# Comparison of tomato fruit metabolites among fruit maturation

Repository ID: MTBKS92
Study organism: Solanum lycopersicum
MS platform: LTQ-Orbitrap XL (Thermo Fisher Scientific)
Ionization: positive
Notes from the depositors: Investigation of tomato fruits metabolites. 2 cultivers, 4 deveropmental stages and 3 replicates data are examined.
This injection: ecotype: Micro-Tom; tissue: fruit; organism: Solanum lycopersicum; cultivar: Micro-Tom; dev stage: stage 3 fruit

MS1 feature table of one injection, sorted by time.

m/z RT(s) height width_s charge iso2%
253.128 106 1.1e6 10 1 -
270.155 106 4.8e5 12 1 -
284.099 109 3.2e6 11 1 5
152.057 109 1.5e6 11 1 -
121.122 109 7.0e5 12 - -
115.039 111 8.7e5 8 - -
160.076 112 6.2e5 31 - -
177.102 112 5.1e5 20 - -
121.122 114 7.6e5 14 - -
277.092 119 1.8e6 14 1 2
115.039 119 1.4e6 12 1 -
452.176 123 1.4e6 15 - -
207.050 127 4.2e5 23 - -
177.102 139 1.7e6 10 - -
102.091 139 9.0e5 13 - -
121.122 139 9.0e5 11 - -
207.050 140 9.0e5 21 1 2
160.076 142 2.0e6 11 - -
224.076 143 9.4e5 22 - -
103.112 143 4.9e5 30 - -
121.122 145 9.4e5 11 - -
160.076 149 5.3e6 13 1 -
177.102 154 4.8e6 13 1 1
102.091 154 7.7e5 18 - -
160.076 155 5.9e6 11 1 -
166.086 156 2.5e6 5 - -
120.081 156 5.2e5 5 - -
177.102 158 4.4e6 8 1 1
166.086 162 9.4e6 4 1 -
422.166 162 4.4e5 20 1 -
120.081 166 2.5e6 8 1 -
166.086 168 1.2e7 13 1 -
167.090 168 1.1e6 4 1 -
121.122 171 8.1e5 10 - -
120.081 173 2.4e6 12 - -
102.091 174 7.8e5 6 - -
121.122 183 9.3e5 29 1 -
102.091 183 9.0e5 13 - -
103.112 187 5.5e5 36 - -
103.112 201 4.8e5 12 - -
102.091 220 9.6e5 19 - -
121.122 228 9.9e5 23 - -
102.091 228 9.2e5 19 - -
102.091 275 8.8e5 18 - -
121.122 279 8.4e5 37 - -
248.149 302 5.7e5 27 1 -
631.198 310 8.5e5 17 1 6
103.112 312 4.6e5 25 - -
382.171 317 1.4e6 21 1 2
220.118 317 6.9e5 21 1 -
121.122 329 7.6e5 23 - -
102.091 330 1.0e6 9 - -
204.087 334 8.0e5 23 1 -
103.112 336 4.0e5 117 - -
193.134 339 6.2e5 12 1 4
312.165 342 6.7e5 22 1 -
102.091 344 9.9e5 26 - -
121.122 344 6.8e5 5 - -
284.197 362 2.7e6 23 1 1
205.097 362 6.5e5 5 - -
102.091 368 1.1e6 7 - -
121.122 373 6.5e5 11 - -
102.091 376 9.3e5 4 - -
205.097 377 8.3e6 16 1 1
188.071 377 4.2e6 17 1 1
102.091 377 1.0e6 26 - -
446.250 386 9.5e5 24 1 -
121.122 388 6.4e5 15 - -
251.139 389 2.2e6 15 1 2
165.167 394 6.2e5 7 1 -
156.654 396 6.1e5 7 2 -
121.122 396 6.0e5 13 - -
267.170 398 4.9e5 16 1 5
165.167 399 1.0e6 10 2 -
329.327 399 5.3e5 13 1 -
102.091 401 1.1e6 20 - -
121.122 401 6.2e5 10 - -
326.145 403 4.1e5 22 1 -
102.091 409 9.5e5 12 - -
240.171 409 9.0e5 14 1 -
416.239 415 1.0e6 23 1 -
121.122 422 5.8e5 18 - -
422.202 427 2.2e6 23 1 2
207.102 427 4.7e5 18 1 -
298.097 429 8.6e5 12 1 4
144.081 429 7.4e5 5 - -
102.091 431 1.2e6 14 - -
121.122 431 5.6e5 24 - -
161.107 432 2.3e6 6 - -
144.081 438 6.2e6 6 1 -
144.081 441 7.0e6 15 1 -
161.107 441 4.7e6 13 1 1
102.091 441 9.6e5 7 - -
161.107 447 2.7e6 9 - -
254.186 448 1.7e6 15 1 -
102.091 451 1.0e6 11 - -
309.144 452 1.4e6 15 1 1
144.081 453 1.2e6 6 - -
102.091 458 1.1e6 11 1 -
102.091 468 1.1e6 7 - -
401.114 468 7.0e5 17 1 5
416.239 474 1.2e6 26 1 -
121.122 474 5.1e5 25 - -
102.091 475 1.2e6 16 - -
631.198 475 8.9e5 13 1 6
517.155 481 4.2e5 15 1 4
217.155 483 5.3e5 15 1 -
346.150 492 1.4e6 16 1 1
102.091 494 1.1e6 7 - -
323.160 494 4.0e5 16 1 -
362.145 497 9.8e5 16 1 -
372.213 504 1.1e6 13 1 -
266.162 511 1.7e6 13 2 -
531.318 512 5.5e5 11 1 4
102.091 519 1.1e6 31 - -
464.176 519 9.8e5 16 1 2
405.175 526 5.7e5 16 1 12
450.197 528 2.3e6 14 1 2
362.144 528 7.8e5 16 1 -
225.112 528 5.0e5 16 1 -
207.102 528 4.5e5 16 1 -
130.050 531 4.4e5 90 - -
462.233 541 1.7e6 13 1 2
265.143 541 1.1e6 13 1 -
445.207 541 9.6e5 13 1 2
427.196 541 6.5e5 13 1 -
335.134 550 4.9e5 15 1 -
210.160 552 5.9e5 13 1 -
145.050 552 4.1e5 69 - -
344.134 555 5.3e6 16 1 1
293.150 556 5.1e6 15 1 1
145.050 560 4.5e5 13 - -
362.181 562 4.3e5 14 1 -
480.171 563 1.5e6 15 1 3
102.091 567 1.2e6 54 - -
517.155 574 5.3e5 17 1 -
130.050 587 5.6e5 14 - -
265.155 588 4.9e6 12 1 1
430.228 590 4.7e5 12 1 -
130.050 591 7.7e5 7 - -
127.039 591 6.7e5 12 - -
145.050 594 9.4e5 11 - -
194.081 594 7.2e5 10 1 -
376.160 596 1.2e6 14 1 -
319.151 596 4.5e5 14 1 -
102.091 602 1.2e6 29 - -
380.032 602 6.4e5 4295 - -
376.038 604 2.0e6 4380 1 -
145.050 604 9.8e5 6 - -
165.055 604 4.5e5 13 1 -
194.081 605 7.4e5 11 1 -
130.050 605 7.2e5 11 1 -
127.039 607 7.8e5 23 - -
984.356 607 7.7e5 11 1 13
406.164 612 4.5e5 51 1 -
163.039 615 1.2e6 7 - -
822.303 615 5.6e5 12 1 10
163.039 620 3.8e6 6 - -
145.050 620 9.9e5 18 1 -
406.207 624 5.1e6 17 1 1
209.117 624 3.6e6 16 1 1
163.039 627 5.1e6 7 1 1
355.102 630 3.1e7 18 1 1
163.039 630 6.1e6 10 1 1
372.129 630 3.0e6 15 1 2
726.224 630 1.5e6 12 1 8
130.050 633 6.0e5 12 - -
127.039 636 8.1e5 30 - -
420.186 637 5.6e6 13 1 2
102.091 637 1.1e6 33 - -
438.233 640 1.1e6 13 1 -
323.160 643 3.4e6 13 1 1
436.181 647 1.1e6 13 1 2
145.050 647 1.0e6 24 - -
127.039 647 7.9e5 12 - -
194.081 647 7.0e5 11 - -
130.050 647 6.3e5 11 - -
370.171 653 4.4e5 14 1 -
406.207 656 9.6e5 14 1 -
209.117 656 7.6e5 14 1 -
145.050 659 1.0e6 11 - -
127.039 659 8.3e5 10 - -
194.081 659 7.1e5 10 1 -
354.176 661 1.9e6 13 1 1
102.091 661 8.6e5 5 - -
175.097 661 4.1e5 13 1 -
145.050 667 9.1e5 5 - -
404.155 671 8.3e5 13 1 -
194.081 671 7.6e5 7 1 -
130.050 671 6.8e5 8 - -
225.076 671 6.1e5 13 1 -
230.102 671 4.5e5 13 1 -
145.050 672 1.0e6 17 - -
102.091 677 1.2e6 7 - -
127.039 677 8.1e5 17 - -
464.213 679 7.6e5 11 1 2
102.091 681 8.9e5 14 - -
160.141 683 7.3e5 5 1 -
151.112 683 7.1e5 5 1 -
445.182 685 6.4e5 14 1 -
145.050 686 1.0e6 5 - -
127.039 686 8.0e5 11 - -
177.167 687 6.5e6 12 2 -
168.654 687 3.4e6 8 2 -
203.223 687 1.3e6 15 1 -
353.327 688 4.2e6 13 1 2
195.065 688 1.2e6 13 1 -
168.654 690 2.8e6 8 2 -
357.118 690 5.1e5 13 1 -
387.201 700 1.2e6 15 1 -
178.175 702 9.7e5 15 2 -
207.138 702 5.4e5 15 1 -
169.662 702 5.0e5 14 2 -
355.343 702 4.8e5 15 1 -
355.102 702 4.4e5 14 1 -
307.165 703 4.7e5 12 1 -
227.128 705 2.3e6 14 1 1
400.218 705 1.7e6 11 1 1
406.207 706 4.4e6 12 1 1
389.181 706 8.5e5 12 1 -
194.081 709 6.6e5 16 1 -
145.050 711 1.0e6 12 - -
127.039 711 8.0e5 20 - -
130.050 714 5.0e5 17 - -
225.149 717 4.1e5 14 - -
232.191 719 5.2e5 11 1 -
230.102 727 5.3e5 17 - -
145.050 728 1.1e6 7 - -
127.039 729 7.5e5 14 - -
225.076 731 6.7e5 14 1 -
773.213 733 1.3e6 9 1 9
127.039 734 8.1e5 15 - -
102.091 737 1.1e6 7 - -
556.148 739 5.0e5 19 1 5
194.081 744 6.7e5 13 - -
540.229 746 1.1e6 13 1 3
638.229 746 4.3e5 13 1 -
264.147 749 6.0e5 12 2 -
145.050 751 1.1e6 14 - -
127.039 753 7.9e5 21 - -
307.176 755 2.0e6 11 1 -
102.091 758 9.3e5 6 - -
596.218 760 6.9e5 11 1 4
408.223 761 9.8e5 22 1 -
229.143 761 5.6e5 21 1 -
464.176 768 3.0e6 13 1 2
127.039 768 7.2e5 6 - -
295.102 768 4.9e5 13 1 -
556.148 771 7.9e5 11 1 4
219.149 772 2.1e6 14 1 1
127.039 775 8.2e5 14 - -
145.050 777 1.0e6 8 - -
675.320 777 4.8e5 11 1 5
434.202 785 1.7e6 11 1 1
102.091 785 1.1e6 16 - -
339.107 788 4.7e5 13 1 -
194.081 791 6.4e5 30 1 -
145.050 799 1.0e6 19 1 -
127.039 799 7.4e5 16 - -
145.050 802 9.8e5 17 - -
492.186 802 6.2e5 11 1 -
474.176 802 5.5e5 11 1 4
412.218 808 7.5e5 13 1 -
127.039 813 7.6e5 23 - -
102.091 815 1.0e6 24 - -
757.219 815 9.1e5 10 1 8
321.192 816 4.9e5 12 1 -
102.091 818 1.2e6 8 - -
145.050 820 9.3e5 13 - -
420.223 825 6.5e5 20 1 -
258.170 825 5.0e5 20 1 -
194.081 830 5.7e5 6 - -
127.039 836 7.7e5 25 - -
145.050 837 1.0e6 12 - -
194.081 837 6.0e5 6 - -
145.050 840 9.3e5 9 - -
102.091 848 1.1e6 23 - -
102.091 851 9.7e5 13 - -
145.050 857 8.0e5 8 - -
422.202 863 1.1e6 11 1 -
127.039 863 6.7e5 13 - -
145.050 865 9.6e5 10 - -
374.145 873 7.3e5 12 1 -
145.050 874 9.4e5 9 - -
127.039 874 7.4e5 19 - -
230.102 874 7.2e5 385 - -
194.081 878 6.3e5 63 - -
145.050 887 1.0e6 33 - -
127.039 892 6.7e5 28 - -
420.223 909 1.7e6 34 1 1
258.170 909 8.7e5 36 1 -
490.228 913 2.5e6 13 1 3
189.127 915 1.0e6 13 1 -
473.202 915 9.9e5 13 1 3
430.255 916 1.4e6 12 1 -
361.149 920 4.9e5 13 1 -
378.176 920 4.8e5 13 1 -
145.050 923 8.1e5 10 - -
127.039 923 6.6e5 26 - -
291.097 927 4.8e6 15 1 1
194.081 927 5.4e5 201 - -
627.156 930 4.7e5 9 1 6
102.091 932 1.0e6 59 - -
473.202 936 5.9e5 13 1 -
533.259 946 4.0e5 11 1 -
394.095 951 4.2e6 11 1 4
273.076 951 1.6e6 11 1 1
268.202 955 1.4e6 12 1 -
145.050 957 7.7e5 11 - -
858.266 962 7.0e5 11 1 11
145.050 964 7.1e5 13 - -
354.176 965 6.3e5 13 1 -
145.050 993 7.3e5 13 - -
743.203 996 5.2e6 9 1 9
611.161 996 5.3e5 9 1 5
268.202 999 5.5e6 16 1 1
102.091 999 8.3e5 12 - -
444.223 1003 9.3e5 13 1 2
427.196 1003 6.5e5 13 1 -
265.143 1003 6.2e5 14 1 -
247.133 1003 5.9e5 13 1 -
533.259 1004 5.7e5 11 1 -
148.638 1006 4.8e5 14 - -
145.050 1007 6.5e5 9 - -
695.365 1011 3.0e6 11 1 8
623.315 1015 1.5e6 9 2 -
772.448 1015 9.3e5 9 1 9
538.228 1016 4.1e5 12 1 -
611.161 1020 8.5e5 11 1 5
127.039 1020 5.0e5 18 - -
446.181 1029 1.1e6 11 1 2
284.128 1029 5.8e5 11 1 -
400.244 1039 2.7e6 13 1 1
436.218 1042 1.4e6 12 1 1
102.091 1042 9.1e5 7 - -
127.039 1042 5.0e5 15 - -
580.159 1046 7.3e5 15 1 4
476.191 1054 4.8e5 11 1 -
611.160 1058 2.6e7 13 1 7
599.197 1058 2.4e6 12 1 5
303.050 1058 2.2e6 13 1 1
465.103 1058 1.2e6 13 1 2
1221.315 1058 4.7e5 10 1 24
102.091 1061 9.6e5 16 - -
102.091 1069 8.4e5 9 - -
727.208 1079 1.9e6 11 1 8
102.091 1081 8.3e5 16 - -
476.191 1083 1.2e6 13 1 3
314.139 1083 4.0e5 13 1 -
102.091 1090 9.1e5 12 - -
725.346 1092 7.7e5 12 2 -
812.443 1092 6.6e5 10 1 -
643.312 1094 9.9e5 10 2 -
644.320 1113 1.4e7 12 2 -
814.458 1113 1.1e7 10 1 12
1270.606 1113 3.3e6 10 1 24
295.102 1113 2.6e6 12 1 2
652.405 1113 2.3e6 10 1 7
457.155 1113 2.2e6 10 1 2
325.113 1113 1.1e6 12 1 -
1271.109 1113 1.1e6 7 2 -
725.346 1113 7.0e5 12 2 -
976.511 1113 6.6e5 10 1 14
554.780 1113 6.2e5 10 2 -
635.807 1113 4.9e5 10 2 -
662.262 1113 4.3e5 13 2 -
632.320 1129 1.5e6 12 2 -
790.458 1129 7.7e5 12 1 13
476.212 1133 1.9e6 12 1 3
102.091 1142 8.6e5 9 - -
102.091 1150 9.9e5 36 - -
918.506 1150 8.1e5 13 1 15
435.128 1151 5.6e5 14 1 -
298.285 1159 4.9e5 17 1 -
568.239 1164 8.1e5 12 1 5
449.108 1167 4.9e5 12 1 -
595.166 1169 9.5e6 12 1 6
287.055 1169 8.2e5 12 1 -
538.228 1169 4.1e5 12 1 -
725.347 1176 5.5e5 12 2 -
644.320 1181 5.0e6 10 2 -
814.458 1181 4.2e6 10 1 11
295.102 1181 1.2e6 12 1 -
457.155 1181 8.6e5 12 1 -
652.405 1181 8.5e5 12 1 7
1270.607 1181 7.3e5 10 1 24
325.113 1181 4.7e5 12 1 -
499.123 1188 1.1e6 11 1 3
517.134 1188 4.4e5 11 1 -
465.139 1189 4.2e5 13 1 -
643.312 1195 7.5e5 11 2 -
812.443 1195 5.3e5 11 1 8
841.350 1197 2.5e6 9 1 11
679.297 1199 4.3e5 11 1 8
725.346 1216 7.9e6 10 2 -
976.511 1216 5.2e6 12 1 16
1432.660 1216 1.4e6 8 1 29
643.312 1221 7.5e6 10 2 -
812.443 1221 6.8e6 10 1 4
1268.591 1221 2.5e6 10 1 40
